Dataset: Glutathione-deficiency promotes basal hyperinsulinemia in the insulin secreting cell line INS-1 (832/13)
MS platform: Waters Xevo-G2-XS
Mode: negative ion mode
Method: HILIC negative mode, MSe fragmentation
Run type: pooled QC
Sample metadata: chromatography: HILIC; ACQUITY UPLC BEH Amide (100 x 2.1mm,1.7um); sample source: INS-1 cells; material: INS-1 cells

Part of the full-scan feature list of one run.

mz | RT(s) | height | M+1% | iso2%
777.844 | 264 | 2.3e3 | - | -
1184.662 | 264 | 2.2e3 | - | -
1082.712 | 265 | 1.4e4 | - | -
299.001 | 265 | 8.4e3 | - | -
956.709 | 265 | 6.3e3 | - | -
964.766 | 265 | 4.9e3 | - | -
855.735 | 265 | 4.2e3 | - | -
490.853 | 265 | 3.9e3 | - | -
874.741 | 265 | 3.3e3 | - | -
510.933 | 265 | 3.3e3 | - | -
392.879 | 265 | 3.2e3 | - | -
860.722 | 265 | 3.2e3 | - | -
857.736 | 265 | 3.1e3 | - | -
958.703 | 265 | 2.8e3 | - | -
757.762 | 265 | 2.5e3 | - | -
675.799 | 265 | 2.3e3 | - | -
658.782 | 266 | 9.9e3 | - | -
322.955 | 266 | 5.9e3 | - | -
420.932 | 266 | 4.5e3 | - | -
382.963 | 266 | 2.9e3 | - | -
141.016 | 267 | 1.4e4 | - | -
299.137 | 267 | 9.2e3 | - | -
168.033 | 267 | 4.1e3 | - | -
153.059 | 267 | 2.9e3 | - | -
394.893 | 267 | 2.4e3 | - | -
127.000 | 267 | 2.4e3 | - | -
234.001 | 268 | 7.5e3 | - | -
340.068 | 268 | 3.0e3 | - | -
111.019 | 269 | 4.0e3 | - | -
146.044 | 269 | 2.9e3 | - | -
188.082 | 269 | 2.2e3 | - | -
201.025 | 270 | 4.5e4 | 18 | -
302.037 | 270 | 1.7e4 | - | -
181.995 | 270 | 1.5e4 | - | -
139.982 | 270 | 1.3e4 | - | -
187.009 | 270 | 8.5e3 | - | -
212.339 | 270 | 4.8e3 | - | -
355.117 | 270 | 3.4e3 | - | -
195.134 | 270 | 3.3e3 | - | -
107.035 | 270 | 2.9e3 | - | -
309.127 | 270 | 2.7e3 | - | -
190.036 | 271 | 1.0e4 | - | -
221.976 | 271 | 5.7e3 | - | -
329.134 | 271 | 4.1e3 | - | -
116.034 | 271 | 2.9e3 | - | -
135.970 | 271 | 2.7e3 | - | -
214.070 | 273 | 2.6e4 | - | -
217.004 | 273 | 2.2e4 | - | -
255.232 | 273 | 1.1e4 | 18 | -
283.263 | 273 | 5.0e3 | - | -
172.956 | 273 | 4.7e3 | - | -
262.094 | 273 | 4.4e3 | - | -
154.947 | 273 | 3.2e3 | - | -
210.058 | 273 | 2.8e3 | - | -
193.032 | 273 | 2.8e3 | - | -
196.992 | 273 | 2.4e3 | - | -
212.223 | 274 | 2.5e4 | - | -
281.106 | 274 | 2.5e4 | - | -
178.841 | 274 | 3.1e3 | - | -
215.033 | 275 | 5.7e4 | - | -
349.095 | 275 | 1.0e4 | - | -
144.029 | 275 | 3.9e3 | - | -
176.055 | 275 | 2.9e3 | - | -
447.177 | 275 | 2.2e3 | - | -
309.111 | 276 | 1.5e4 | - | -
531.179 | 276 | 1.2e4 | - | -
558.181 | 276 | 9.3e3 | - | -
258.145 | 276 | 2.4e3 | - | -
93.043 | 276 | 2.2e3 | - | -
164.071 | 277 | 4.6e4 | 11 | -
326.125 | 277 | 2.8e4 | 16 | -
236.092 | 277 | 1.8e4 | - | -
106.980 | 277 | 1.3e4 | - | -
211.130 | 277 | 9.6e3 | - | -
166.017 | 277 | 7.8e3 | - | -
81.952 | 277 | 6.6e3 | - | -
147.043 | 277 | 3.9e3 | - | -
111.946 | 277 | 2.8e3 | - | -
612.915 | 278 | 3.4e4 | - | -
489.094 | 278 | 1.7e4 | - | -
289.974 | 278 | 7.3e3 | - | -
401.072 | 278 | 6.8e3 | - | -
296.136 | 279 | 3.5e4 | - | -
417.938 | 279 | 1.4e4 | - | -
113.023 | 279 | 1.4e4 | - | -
311.014 | 279 | 1.2e4 | - | -
226.052 | 279 | 6.8e3 | - | -
85.028 | 279 | 2.6e3 | - | -
352.944 | 280 | 3.2e4 | - | -
116.318 | 280 | 3.0e4 | - | -
198.074 | 280 | 2.2e4 | 8 | -
121.087 | 280 | 2.1e4 | - | -
395.987 | 280 | 1.9e4 | - | -
142.973 | 280 | 1.7e4 | - | -
569.012 | 280 | 1.1e4 | - | -
184.059 | 280 | 8.8e3 | - | -
258.082 | 280 | 7.3e3 | - | -
435.079 | 280 | 3.5e3 | - | -
101.023 | 280 | 3.0e3 | - | -
59.013 | 280 | 2.8e3 | - | -
387.185 | 280 | 2.5e3 | - | -
471.032 | 281 | 2.4e4 | - | -
433.079 | 281 | 2.1e4 | - | -
373.056 | 281 | 1.9e4 | - | -
511.953 | 281 | 9.6e3 | - | -
338.102 | 281 | 6.0e3 | - | -
417.098 | 281 | 4.6e3 | - | -
163.039 | 282 | 7.0e4 | - | -
180.311 | 282 | 6.6e4 | - | -
293.033 | 282 | 4.8e4 | - | -
119.048 | 282 | 2.5e4 | - | -
189.095 | 282 | 1.5e4 | - | -
408.125 | 282 | 1.3e4 | - | -
305.035 | 282 | 1.2e4 | - | -
443.121 | 282 | 1.2e4 | - | -
161.045 | 282 | 1.1e4 | - | -
93.032 | 282 | 7.6e3 | - | -
188.092 | 282 | 7.4e3 | - | -
328.107 | 282 | 7.1e3 | - | -
136.076 | 282 | 4.0e3 | - | -
300.022 | 282 | 3.5e3 | - | -
440.126 | 283 | 4.7e4 | - | -
203.082 | 283 | 8.3e3 | - | -
481.157 | 283 | 5.3e3 | - | -
89.024 | 283 | 3.2e3 | - | -
349.094 | 284 | 5.0e4 | 14 | -
303.111 | 284 | 3.4e4 | 17 | -
196.060 | 284 | 3.0e4 | - | -
120.048 | 284 | 2.4e4 | - | -
225.052 | 284 | 1.3e4 | - | -
348.097 | 284 | 1.1e4 | - | -
255.232 | 284 | 9.4e3 | - | -
187.040 | 284 | 7.3e3 | - | -
205.053 | 284 | 4.7e3 | - | -
522.138 | 284 | 4.6e3 | - | -
94.979 | 284 | 4.5e3 | - | -
375.141 | 284 | 3.6e3 | - | -
127.050 | 284 | 2.3e3 | - | -
277.073 | 285 | 6.0e4 | - | -
313.119 | 285 | 2.4e4 | - | -
276.079 | 285 | 1.2e4 | - | -
247.064 | 285 | 9.7e3 | - | -
545.151 | 285 | 9.7e3 | - | -
229.144 | 285 | 8.6e3 | - | -
269.095 | 285 | 7.3e3 | - | -
341.067 | 285 | 6.8e3 | - | -
402.078 | 285 | 5.7e3 | - | -
238.091 | 285 | 4.2e3 | - | -
211.038 | 285 | 3.7e3 | - | -
371.106 | 285 | 2.7e3 | - | -
108.055 | 285 | 2.6e3 | - | -
159.075 | 285 | 2.4e3 | - | -
347.064 | 286 | 3.6e4 | - | -
306.088 | 286 | 2.8e4 | - | -
186.091 | 286 | 1.6e4 | - | -
144.082 | 286 | 1.2e4 | - | -
373.123 | 286 | 6.6e3 | - | -
357.104 | 286 | 6.1e3 | - | -
185.019 | 286 | 5.4e3 | - | -
394.107 | 286 | 2.3e3 | - | -
331.090 | 287 | 3.3e4 | 15 | -
372.121 | 287 | 1.6e4 | - | -
133.052 | 287 | 1.1e4 | - | -
291.007 | 287 | 1.1e4 | - | -
357.109 | 287 | 5.7e3 | - | -
455.135 | 287 | 3.0e3 | - | -
210.037 | 288 | 1.9e4 | - | -
518.128 | 288 | 7.0e3 | - | -
132.048 | 288 | 4.8e3 | - | -
214.071 | 289 | 2.4e4 | - | -
146.044 | 289 | 2.2e4 | - | -
464.170 | 289 | 1.3e4 | - | -
248.973 | 289 | 1.3e4 | - | -
165.991 | 289 | 5.6e3 | - | -
381.123 | 289 | 3.7e3 | - | -
492.170 | 289 | 3.1e3 | - | -
404.090 | 290 | 4.1e4 | - | -
114.055 | 290 | 4.1e4 | - | -
217.001 | 290 | 1.3e4 | - | -
535.202 | 290 | 5.8e3 | - | -
187.010 | 290 | 3.1e3 | - | -
633.242 | 290 | 2.3e3 | 28 | -
335.068 | 292 | 4.0e4 | - | -
603.236 | 292 | 2.4e4 | - | -
490.181 | 292 | 1.2e4 | - | -
600.228 | 292 | 8.3e3 | - | -
350.107 | 292 | 4.3e3 | - | -
511.164 | 292 | 2.3e3 | - | -
467.179 | 293 | 4.9e3 | - | -
193.065 | 294 | 5.4e4 | - | -
235.077 | 294 | 5.1e4 | - | -
106.979 | 294 | 8.9e3 | - | -
177.034 | 294 | 7.0e3 | - | -
191.049 | 294 | 5.8e3 | - | -
205.064 | 294 | 5.7e3 | - | -
752.235 | 294 | 3.1e3 | 64 | -
178.054 | 294 | 3.1e3 | - | -
209.078 | 294 | 3.0e3 | - | -
380.965 | 294 | 2.6e3 | - | -
181.995 | 295 | 5.0e4 | 6 | 8
475.411 | 295 | 3.8e4 | - | -
79.956 | 295 | 3.1e4 | - | -
93.972 | 295 | 2.5e3 | - | -
128.034 | 297 | 3.3e4 | - | -
595.206 | 297 | 9.6e3 | - | -
1035.304 | 297 | 8.7e3 | 32 | -
638.196 | 297 | 4.9e3 | 38 | -
769.211 | 297 | 3.5e3 | - | -
379.102 | 297 | 3.3e3 | - | -
996.344 | 297 | 2.9e3 | - | -
292.140 | 298 | 3.9e4 | - | -
212.223 | 298 | 1.9e4 | - | -
172.098 | 298 | 1.7e4 | - | -
490.183 | 298 | 1.6e4 | - | -
201.025 | 298 | 1.5e4 | - | -
357.110 | 298 | 8.0e3 | - | -
349.159 | 298 | 3.9e3 | - | -
203.022 | 298 | 2.7e3 | - | -
259.073 | 299 | 6.4e4 | - | -
579.175 | 299 | 5.7e4 | - | -
134.046 | 299 | 3.7e4 | - | -
374.144 | 299 | 2.0e4 | - | -
116.070 | 299 | 6.2e3 | - | -
124.006 | 299 | 5.3e3 | - | -
164.072 | 299 | 3.3e3 | - | -
999.084 | 300 | 1.8e4 | - | -
413.000 | 300 | 1.4e4 | - | -
396.971 | 300 | 1.2e4 | - | -
330.999 | 300 | 9.6e3 | - | -
956.981 | 301 | 6.6e4 | 20 | -
874.978 | 301 | 6.0e4 | 19 | -
792.973 | 301 | 5.1e4 | - | -
560.977 | 301 | 4.9e4 | - | -
975.121 | 301 | 3.6e4 | 33 | -
1008.974 | 301 | 3.6e4 | - | -
291.181 | 301 | 3.4e4 | - | -
59.014 | 301 | 2.9e4 | - | -
628.965 | 301 | 2.6e4 | - | -
994.959 | 301 | 2.4e4 | - | -
194.987 | 301 | 1.8e4 | - | -
223.289 | 301 | 1.8e4 | - | -
577.005 | 301 | 1.7e4 | - | -
495.007 | 301 | 1.6e4 | - | -
263.013 | 301 | 1.5e4 | - | -
1106.978 | 301 | 1.3e4 | - | -
778.963 | 301 | 1.2e4 | - | -
373.363 | 301 | 1.1e4 | - | -
455.398 | 301 | 9.5e3 | - | -
914.987 | 301 | 9.4e3 | - | -
996.991 | 301 | 8.9e3 | - | -
696.959 | 301 | 8.4e3 | - | -
1071.991 | 301 | 7.2e3 | - | -
814.002 | 301 | 6.6e3 | - | -
447.034 | 301 | 5.5e3 | - | -
794.975 | 301 | 3.7e3 | - | -
112.985 | 302 | 2.5e4 | - | -
1038.984 | 303 | 6.2e4 | 24 | -
1120.987 | 303 | 5.3e4 | 25 | -
534.018 | 303 | 4.1e4 | - | -
754.995 | 303 | 3.8e4 | 17 | -
370.010 | 303 | 3.7e4 | - | -
452.012 | 303 | 3.6e4 | - | -
836.999 | 303 | 3.0e4 | 26 | -
288.007 | 303 | 2.7e4 | - | -
1165.009 | 303 | 1.9e4 | - | -
537.435 | 303 | 1.9e4 | - | -
1139.124 | 303 | 1.5e4 | - | -
206.006 | 303 | 1.2e4 | - | -
124.001 | 303 | 1.2e4 | - | -
1188.979 | 303 | 9.9e3 | - | -
922.983 | 303 | 7.9e3 | - | -
758.981 | 303 | 4.5e3 | - | -
676.982 | 303 | 4.1e3 | - | -
594.977 | 303 | 3.3e3 | - | -
672.995 | 304 | 6.0e4 | 15 | -
590.997 | 304 | 4.8e4 | - | -
987.017 | 304 | 4.0e4 | 20 | -
905.011 | 304 | 3.4e4 | 17 | -
919.004 | 304 | 3.0e4 | - | -
1001.005 | 304 | 2.4e4 | 35 | -
1083.010 | 304 | 2.0e4 | 44 | -
690.994 | 304 | 1.4e4 | - | -
1168.992 | 304 | 1.3e4 | 35 | -
359.998 | 304 | 1.3e4 | - | -
1086.990 | 304 | 1.2e4 | - | -
1004.987 | 304 | 1.0e4 | - | -
731.014 | 304 | 8.5e3 | - | -
1142.009 | 304 | 7.4e3 | - | -
567.003 | 304 | 6.1e3 | - | -
1060.008 | 304 | 5.5e3 | - | -
813.016 | 304 | 5.2e3 | - | -
692.992 | 304 | 3.6e3 | - | -
1142.509 | 304 | 3.2e3 | - | -
937.002 | 305 | 2.0e4 | - | -
780.016 | 305 | 1.1e4 | - | -
1152.033 | 305 | 1.1e4 | - | -
649.008 | 305 | 7.5e3 | - | -
1101.508 | 305 | 3.9e3 | - | -
895.014 | 305 | 3.8e3 | - | -
944.513 | 305 | 3.8e3 | - | -
1059.024 | 305 | 3.2e3 | - | -
773.997 | 305 | 2.8e3 | - | -
701.512 | 306 | 2.0e4 | - | -
704.031 | 306 | 1.5e4 | 22 | -
1102.007 | 306 | 9.2e3 | - | -
757.025 | 306 | 7.8e3 | - | -
444.983 | 306 | 6.0e3 | - | -
1149.511 | 306 | 4.0e3 | - | -
473.035 | 306 | 3.8e3 | - | -
1161.498 | 306 | 3.7e3 | - | -
619.474 | 307 | 2.4e4 | - | -
771.019 | 307 | 1.1e4 | - | -
1184.010 | 307 | 9.8e3 | 58 | -
637.043 | 307 | 6.0e3 | - | -
1085.032 | 307 | 5.0e3 | - | -
1026.524 | 307 | 3.8e3 | - | -
470.437 | 308 | 4.7e4 | - | -
783.309 | 308 | 4.6e4 | - | -
1069.019 | 308 | 4.3e4 | 21 | -
1122.988 | 308 | 1.4e4 | - | -
470.253 | 308 | 1.4e4 | - | -
1017.032 | 308 | 1.0e4 | - | -
511.018 | 308 | 9.3e3 | - | -
610.984 | 308 | 4.2e3 | - | -
1041.988 | 308 | 3.9e3 | - | -
774.994 | 308 | 3.0e3 | - | -
1180.028 | 309 | 2.5e4 | 35 | -
555.042 | 309 | 4.0e3 | - | -
856.992 | 309 | 3.8e3 | - | -
895.026 | 309 | 3.7e3 | - | -
608.986 | 310 | 1.2e4 | - | -
1017.021 | 310 | 1.0e4 | - | -
921.025 | 310 | 6.4e3 | - | -
1167.030 | 310 | 5.7e3 | - | -
1067.513 | 310 | 4.0e3 | - | -
552.700 | 311 | 5.5e4 | - | -
961.205 | 311 | 9.6e3 | - | -
675.020 | 311 | 9.5e3 | - | -
1002.000 | 311 | 7.0e3 | - | -
961.620 | 312 | 3.5e4 | - | -
882.049 | 312 | 3.1e4 | 23 | -
634.815 | 312 | 2.6e4 | - | -
865.333 | 312 | 2.3e4 | - | -
947.346 | 312 | 1.6e4 | - | -
786.037 | 312 | 1.1e4 | - | -
147.067 | 312 | 1.0e4 | - | -
1099.030 | 312 | 1.0e4 | - | -
879.728 | 312 | 8.7e3 | - | -
978.008 | 312 | 5.5e3 | - | -
1166.563 | 312 | 4.9e3 | - | -
702.287 | 312 | 4.9e3 | - | -
1130.025 | 312 | 4.2e3 | - | -
879.589 | 313 | 6.4e4 | - | -
1125.399 | 313 | 5.8e4 | - | -
797.690 | 313 | 3.6e4 | - | -
936.995 | 313 | 2.3e4 | 23 | -
472.035 | 313 | 2.1e4 | - | -
1043.642 | 313 | 1.2e4 | - | -
944.013 | 313 | 1.1e4 | - | -
1166.021 | 313 | 9.5e3 | - | -
1108.017 | 313 | 9.3e3 | - | -
1190.020 | 313 | 9.0e3 | - | -
1108.518 | 313 | 4.3e3 | - | -
1101.006 | 314 | 3.2e4 | - | -
1026.509 | 314 | 4.5e3 | - | -
429.017 | 314 | 4.3e3 | - | -
211.008 | 314 | 3.2e3 | - | -
854.994 | 315 | 1.8e4 | 25 | -
690.986 | 315 | 1.6e4 | - | -
772.992 | 315 | 1.5e4 | - | -
1040.989 | 315 | 1.2e4 | - | -
526.983 | 315 | 7.9e3 | - | -
1020.002 | 315 | 7.8e3 | - | -
608.093 | 315 | 3.8e3 | - | -
1172.976 | 316 | 6.8e4 | 28 | -
591.016 | 316 | 5.5e4 | 13 | 19
890.993 | 316 | 1.6e4 | - | -
791.985 | 316 | 1.3e4 | - | -
914.988 | 316 | 1.3e4 | - | -
955.986 | 316 | 1.1e4 | - | -
1037.994 | 316 | 9.6e3 | - | -
1119.993 | 316 | 8.6e3 | - | -
958.981 | 316 | 8.4e3 | - | -
729.108 | 316 | 7.2e3 | - | -
876.976 | 316 | 6.0e3 | - | -
813.989 | 316 | 5.7e3 | - | -
758.974 | 316 | 4.1e3 | - | -
492.989 | 317 | 6.8e4 | 11 | 30
1008.975 | 317 | 5.9e4 | 23 | 18
560.975 | 317 | 5.8e4 | 10 | -
1076.960 | 317 | 4.6e4 | - | -
792.974 | 317 | 4.2e4 | 17 | -
1158.961 | 317 | 4.1e4 | 27 | -
926.968 | 317 | 3.7e4 | 25 | 25
994.959 | 317 | 3.6e4 | - | -
710.969 | 317 | 3.5e4 | - | -
328.983 | 317 | 2.5e4 | - | -
263.013 | 317 | 2.5e4 | - | -
628.965 | 317 | 2.3e4 | - | -
323.015 | 317 | 2.2e4 | - | -
